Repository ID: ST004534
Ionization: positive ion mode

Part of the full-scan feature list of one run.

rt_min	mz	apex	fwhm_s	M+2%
0.48	445.222	4.0e4	10	-
0.48	414.726	3.5e4	10	-
0.48	445.423	3.1e4	10	-
0.48	440.446	3.0e4	10	-
0.48	422.683	3.0e4	10	-
0.48	420.776	2.9e4	10	-
0.48	403.210	2.4e4	10	-
0.48	435.218	2.2e4	9	-
0.48	407.254	2.1e4	10	-
0.48	445.239	2.1e4	10	-
0.48	437.286	2.0e4	10	-
0.48	438.217	2.0e4	10	-
0.48	418.779	2.0e4	10	-
0.48	438.467	2.0e4	9	-
0.48	416.872	2.0e4	10	-
0.48	418.989	1.8e4	9	-
0.48	435.198	1.8e4	10	-
0.48	443.802	1.4e4	7	-
0.48	433.869	1.3e4	4	-
0.48	426.321	1.2e4	7	-
0.49	408.369	8.0e4	10	-
0.49	433.365	7.3e4	10	-
0.49	439.414	6.9e4	10	-
0.49	427.282	6.5e4	10	-
0.49	405.370	6.1e4	10	-
0.49	424.680	6.0e4	10	-
0.49	405.261	5.9e4	10	-
0.49	427.067	5.5e4	10	-
0.49	445.367	5.4e4	10	-
0.49	444.649	5.0e4	10	-
0.49	416.288	4.8e4	10	-
0.49	428.373	4.6e4	10	-
0.49	435.307	4.0e4	10	-
0.49	445.120	3.8e4	10	-
0.49	410.325	3.3e4	10	-
0.49	423.287	3.1e4	10	-
0.49	436.374	3.0e4	10	-
0.49	410.234	2.9e4	10	-
0.49	445.015	2.6e4	10	-
0.49	404.661	2.4e4	10	-
